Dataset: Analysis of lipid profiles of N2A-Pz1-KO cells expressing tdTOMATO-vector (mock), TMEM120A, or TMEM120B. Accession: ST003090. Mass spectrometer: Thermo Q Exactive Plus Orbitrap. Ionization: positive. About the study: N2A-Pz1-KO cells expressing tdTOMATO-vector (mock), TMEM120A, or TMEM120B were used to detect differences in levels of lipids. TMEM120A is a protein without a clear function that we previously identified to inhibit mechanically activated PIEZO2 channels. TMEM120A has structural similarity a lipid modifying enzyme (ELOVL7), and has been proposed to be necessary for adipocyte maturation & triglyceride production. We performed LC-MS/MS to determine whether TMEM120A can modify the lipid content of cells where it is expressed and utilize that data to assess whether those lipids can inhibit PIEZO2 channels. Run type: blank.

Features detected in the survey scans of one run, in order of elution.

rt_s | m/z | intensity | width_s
821 | 365.1051 | 1.6e4 | 12
821 | 694.4955 | 1.5e4 | 3
821 | 410.3473 | 1.4e4 | 5
821 | 431.3845 | 1.4e4 | 12
821 | 451.4505 | 5.6e4 | 16
821 | 411.3828 | 4.7e4 | 12
821 | 463.4117 | 2.9e4 | 12
821 | 663.5015 | 1.9e4 | 6
821 | 708.5112 | 1.6e4 | 9
821 | 467.4455 | 1.5e4 | 30
821 | 767.5410 | 1.5e4 | 11
821 | 438.4383 | 1.5e4 | 13
822 | 845.6089 | 2.9e4 | 14
822 | 867.5438 | 2.3e4 | 13
822 | 530.4775 | 2.1e4 | 14
822 | 539.5588 | 2.1e4 | 15
822 | 553.5746 | 1.8e4 | 16
823 | 496.4354 | 1.9e4 | 12
823 | 379.3930 | 4.5e4 | 21
823 | 565.5552 | 1.7e4 | 11
823 | 412.3861 | 1.5e4 | 9
823 | 316.2479 | 1.4e4 | 8
824 | 567.9148 | 1.9e4 | 11
824 | 359.2061 | 1.4e4 | 8
824 | 865.6502 | 2.8e4 | 9
824 | 820.6417 | 1.5e4 | 5
825 | 552.5711 | 4.0e4 | 18
825 | 672.5402 | 2.6e4 | 33
825 | 343.2949 | 1.7e4 | 21
825 | 866.5878 | 1.6e4 | 11
825 | 661.4375 | 1.6e4 | 4
825 | 322.1857 | 1.5e4 | 8
825 | 554.5140 | 1.4e4 | 6
825 | 844.6055 | 4.6e4 | 18
825 | 385.3671 | 2.6e4 | 13
825 | 337.3460 | 1.9e4 | 16
825 | 777.3276 | 1.6e4 | 7
825 | 364.3416 | 1.6e4 | 26
825 | 381.2168 | 1.5e4 | 7
825 | 396.3317 | 1.5e4 | 13
